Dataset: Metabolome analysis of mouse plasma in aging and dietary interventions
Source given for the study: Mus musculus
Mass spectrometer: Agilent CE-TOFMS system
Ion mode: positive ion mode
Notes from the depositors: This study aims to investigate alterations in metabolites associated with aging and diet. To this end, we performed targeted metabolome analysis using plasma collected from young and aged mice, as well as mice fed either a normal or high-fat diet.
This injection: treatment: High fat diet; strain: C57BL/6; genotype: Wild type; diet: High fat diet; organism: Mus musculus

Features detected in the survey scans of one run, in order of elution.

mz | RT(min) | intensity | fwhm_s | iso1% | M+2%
83.150 | 27.38 | 2.5e3 | 15 | - | -
385.298 | 27.38 | 2.3e3 | 6 | - | -
116.996 | 27.39 | 4.6e3 | 7 | - | -
67.266 | 27.39 | 2.8e3 | 13 | - | -
267.229 | 27.39 | 2.5e3 | 17 | - | -
67.550 | 27.39 | 2.2e3 | 7 | - | -
97.216 | 27.40 | 2.2e3 | 3 | - | -
68.014 | 27.41 | 3.7e3 | 7 | - | -
153.031 | 27.42 | 7.4e3 | 16 | - | -
66.489 | 27.47 | 5.3e3 | 4 | - | -
67.190 | 27.47 | 3.1e3 | 5 | - | -
129.029 | 27.48 | 8.7e3 | 31 | - | -
87.079 | 27.48 | 2.4e3 | 21 | - | -
67.276 | 27.49 | 2.8e3 | 5 | - | -
51.105 | 27.49 | 2.4e3 | 72 | - | -
162.996 | 27.50 | 3.2e3 | 3 | - | -
385.292 | 27.50 | 2.5e3 | 11 | - | -
68.076 | 27.51 | 3.1e3 | 6 | - | -
197.229 | 27.51 | 2.4e3 | 11 | - | -
153.036 | 27.52 | 6.1e3 | 11 | - | -
68.019 | 27.53 | 3.9e3 | 9 | - | -
84.077 | 27.53 | 2.4e3 | 89 | - | -
107.069 | 27.54 | 3.8e3 | 7 | - | -
64.961 | 27.54 | 2.5e3 | 5 | - | -
197.224 | 27.57 | 2.3e3 | 8 | - | -
429.320 | 27.58 | 2.2e3 | 97 | - | -
297.239 | 27.59 | 2.8e3 | 28 | - | -
153.031 | 27.61 | 7.6e3 | 7 | - | -
66.362 | 27.61 | 6.2e3 | 6 | - | -
66.409 | 27.61 | 5.8e3 | 5 | - | -
66.672 | 27.61 | 4.2e3 | 4 | - | -
84.963 | 27.61 | 2.2e3 | 7 | - | -
165.059 | 27.66 | 6.9e3 | 6 | - | -
83.150 | 27.66 | 2.7e3 | 8 | - | -
64.933 | 27.66 | 2.3e3 | 3 | - | -
66.230 | 27.67 | 8.4e3 | 5 | - | -
107.073 | 27.67 | 4.1e3 | 5 | - | -
67.404 | 27.68 | 2.4e3 | 6 | - | -
67.522 | 27.68 | 2.3e3 | 7 | - | -
68.023 | 27.70 | 4.0e3 | 10 | - | -
66.710 | 27.70 | 3.9e3 | 6 | - | -
377.330 | 27.70 | 3.0e3 | 11 | - | -
197.229 | 27.70 | 2.3e3 | 5 | - | -
153.035 | 27.76 | 7.2e3 | 12 | - | -
162.991 | 27.76 | 5.5e3 | 74 | - | -
135.028 | 27.76 | 4.3e3 | 20 | - | -
134.039 | 27.76 | 3.7e3 | 325 | - | -
101.009 | 27.76 | 3.3e3 | 176 | - | -
165.015 | 27.76 | 2.9e3 | 39 | - | -
137.032 | 27.76 | 2.6e3 | 15 | - | -
164.985 | 27.76 | 2.6e3 | 39 | - | -
297.245 | 27.77 | 2.4e3 | 4 | - | -
64.924 | 27.77 | 2.3e3 | 5 | - | -
197.224 | 27.79 | 2.3e3 | 6 | - | -
129.029 | 27.80 | 8.7e3 | 19 | - | -
68.017 | 27.80 | 4.4e3 | 9 | - | -
66.813 | 27.80 | 3.7e3 | 8 | - | -
68.075 | 27.80 | 2.5e3 | 4 | - | -
267.229 | 27.80 | 2.5e3 | 23 | - | -
64.980 | 27.81 | 2.7e3 | 6 | - | -
67.465 | 27.81 | 2.5e3 | 5 | - | -
116.986 | 27.82 | 4.9e3 | 4 | - | -
66.794 | 27.82 | 3.6e3 | 7 | - | -
84.963 | 27.82 | 2.7e3 | 10 | - | -
385.291 | 27.86 | 2.6e3 | 65 | - | -
201.112 | 27.88 | 2.4e3 | 47 | - | -
297.246 | 27.89 | 2.5e3 | 6 | - | -
68.997 | 27.90 | 5.4e3 | 9 | - | -
197.229 | 27.90 | 2.3e3 | 9 | - | -
93.050 | 27.91 | 3.9e3 | 52 | - | -
377.330 | 27.92 | 3.0e3 | 14 | - | -
66.681 | 27.94 | 4.1e3 | 4 | - | -
66.714 | 27.96 | 4.0e3 | 7 | - | -
161.055 | 27.96 | 2.9e3 | 5 | - | -
64.018 | 27.96 | 2.8e3 | 31 | - | -
182.033 | 27.98 | 3.2e3 | 25 | - | -
66.441 | 27.99 | 5.6e3 | 5 | - | -
64.839 | 28.01 | 2.2e3 | 6 | - | -
68.018 | 28.02 | 4.3e3 | 8 | - | -
413.323 | 28.02 | 3.9e3 | 227 | - | -
83.149 | 28.02 | 2.6e3 | 23 | - | -
107.073 | 28.03 | 3.7e3 | 6 | - | -
67.026 | 28.03 | 3.1e3 | 7 | - | -
425.213 | 28.04 | 7.0e3 | 50 | - | -
116.996 | 28.04 | 4.9e3 | 5 | - | -
153.035 | 28.06 | 6.5e3 | 15 | - | -
67.167 | 28.08 | 3.4e3 | 8 | - | -
64.980 | 28.08 | 2.7e3 | 4 | - | -
84.077 | 28.08 | 2.2e3 | 31 | - | -
97.212 | 28.09 | 2.4e3 | 15 | - | -
87.077 | 28.13 | 2.5e3 | 8 | - | -
297.245 | 28.14 | 2.9e3 | 8 | - | -
51.106 | 28.14 | 2.5e3 | 87 | - | -
66.644 | 28.16 | 4.2e3 | 13 | - | -
135.028 | 28.17 | 3.5e3 | 25 | - | -
64.020 | 28.18 | 2.8e3 | 9 | - | -
164.985 | 28.18 | 2.4e3 | 17 | - | -
107.069 | 28.19 | 4.3e3 | 37 | - | -
66.522 | 28.20 | 5.0e3 | 6 | - | -
116.991 | 28.21 | 5.5e3 | 5 | - | -
67.423 | 28.21 | 2.5e3 | 6 | - | -
68.018 | 28.22 | 3.8e3 | 4 | - | -
84.960 | 28.22 | 2.8e3 | 38 | - | -
93.050 | 28.23 | 3.6e3 | 21 | - | -
122.059 | 28.23 | 2.5e3 | 91 | - | -
66.230 | 28.24 | 8.2e3 | 27 | - | -
67.171 | 28.26 | 3.4e3 | 6 | - | -
68.071 | 28.26 | 2.9e3 | 7 | - | -
66.841 | 28.28 | 3.4e3 | 4 | - | -
129.029 | 28.30 | 9.1e3 | 15 | - | -
67.210 | 28.30 | 3.0e3 | 7 | - | -
66.874 | 28.31 | 3.4e3 | 6 | - | -
197.229 | 28.31 | 2.4e3 | 48 | - | -
153.035 | 28.32 | 6.1e3 | 3 | - | -
66.879 | 28.32 | 3.4e3 | 7 | - | -
66.427 | 28.36 | 6.0e3 | 4 | - | -
66.903 | 28.38 | 3.3e3 | 5 | - | -
135.025 | 28.39 | 3.9e3 | 11 | - | -
107.073 | 28.40 | 4.0e3 | 25 | - | -
297.239 | 28.40 | 2.9e3 | 14 | - | -
425.220 | 28.41 | 6.9e3 | 5 | - | -
297.245 | 28.42 | 2.6e3 | 7 | - | -
87.078 | 28.42 | 2.6e3 | 9 | - | -
93.053 | 28.43 | 3.4e3 | 17 | - | -
182.033 | 28.43 | 3.0e3 | 13 | - | -
66.446 | 28.47 | 5.4e3 | 8 | - | -
66.775 | 28.47 | 4.0e3 | 6 | - | -
425.213 | 28.48 | 7.2e3 | 17 | - | -
66.230 | 28.49 | 7.8e3 | 11 | - | -
66.310 | 28.50 | 6.7e3 | 5 | - | -
107.069 | 28.50 | 3.8e3 | 9 | - | -
67.219 | 28.50 | 3.0e3 | 7 | - | -
67.408 | 28.50 | 2.4e3 | 4 | - | -
129.033 | 28.53 | 8.6e3 | 17 | - | -
67.186 | 28.53 | 3.1e3 | 5 | - | -
87.080 | 28.53 | 2.6e3 | 21 | - | -
137.032 | 28.54 | 2.2e3 | 80 | - | -
66.024 | 28.56 | 8.5e3 | 8 | - | -
165.014 | 28.56 | 2.6e3 | 12 | - | -
164.985 | 28.56 | 2.5e3 | 12 | - | -
135.026 | 28.57 | 3.4e3 | 9 | - | -
201.112 | 28.58 | 2.4e3 | 16 | - | -
66.253 | 28.59 | 8.0e3 | 6 | - | -
203.078 | 28.59 | 3.0e3 | 432 | - | -
64.019 | 28.60 | 2.8e3 | 15 | - | -
117.009 | 28.63 | 2.7e3 | 5 | - | -
66.597 | 28.66 | 4.5e3 | 7 | - | -
66.874 | 28.66 | 3.4e3 | 5 | - | -
421.354 | 28.66 | 2.4e3 | 45 | - | -
107.069 | 28.67 | 3.8e3 | 11 | - | -
67.370 | 28.69 | 2.3e3 | 5 | - | -
97.203 | 28.69 | 2.3e3 | 3 | - | -
83.149 | 28.70 | 2.6e3 | 13 | - | -
116.986 | 28.71 | 5.4e3 | 25 | - | -
135.028 | 28.71 | 3.2e3 | 22 | - | -
84.961 | 28.72 | 3.0e3 | 57 | - | -
93.050 | 28.73 | 3.6e3 | 32 | - | -
135.024 | 28.73 | 3.2e3 | 7 | - | -
267.229 | 28.74 | 2.4e3 | 5 | - | -
161.059 | 28.76 | 3.6e3 | 135 | - | -
87.077 | 28.76 | 2.4e3 | 7 | - | -
66.230 | 28.77 | 8.0e3 | 11 | - | -
97.216 | 28.77 | 2.2e3 | 6 | - | -
67.021 | 28.78 | 3.2e3 | 8 | - | -
297.239 | 28.78 | 2.9e3 | 23 | - | -
66.423 | 28.79 | 5.9e3 | 7 | - | -
68.997 | 28.81 | 5.8e3 | 81 | - | -
64.020 | 28.81 | 2.8e3 | 21 | - | -
425.220 | 28.82 | 6.4e3 | 13 | - | -
67.342 | 28.82 | 2.5e3 | 8 | - | -
153.031 | 28.83 | 6.6e3 | 6 | - | -
66.465 | 28.83 | 5.1e3 | 5 | - | -
64.947 | 28.83 | 2.2e3 | 5 | - | -
97.172 | 28.84 | 3.7e3 | 66 | - | -
385.291 | 28.86 | 2.3e3 | 5 | - | -
182.033 | 28.87 | 3.5e3 | 27 | - | -
223.103 | 28.87 | 2.3e3 | 5 | - | -
267.228 | 28.88 | 2.4e3 | 3 | - | -
129.029 | 28.89 | 8.0e3 | 15 | - | -
64.975 | 28.89 | 2.5e3 | 6 | - | -
66.366 | 28.90 | 6.6e3 | 6 | - | -
297.245 | 28.90 | 2.5e3 | 8 | - | -
164.985 | 28.90 | 2.4e3 | 35 | - | -
68.023 | 28.91 | 4.0e3 | 12 | - | -
201.112 | 28.91 | 2.4e3 | 12 | - | -
64.849 | 28.91 | 2.3e3 | 4 | - | -
425.219 | 28.92 | 6.9e3 | 7 | - | -
67.408 | 28.92 | 2.4e3 | 7 | - | -
267.234 | 28.93 | 2.3e3 | 7 | - | -
84.073 | 28.94 | 2.2e3 | 7 | - | -
66.230 | 28.96 | 8.2e3 | 15 | - | -
87.078 | 28.96 | 2.5e3 | 9 | - | -
97.216 | 28.96 | 2.3e3 | 4 | - | -
67.361 | 28.97 | 2.5e3 | 10 | - | -
135.024 | 28.99 | 3.3e3 | 13 | - | -
165.015 | 28.99 | 2.9e3 | 35 | - | -
107.073 | 29.00 | 3.1e3 | 5 | - | -
385.291 | 29.00 | 2.6e3 | 41 | - | -
67.285 | 29.01 | 2.8e3 | 7 | - | -
425.213 | 29.02 | 6.0e3 | 5 | - | -
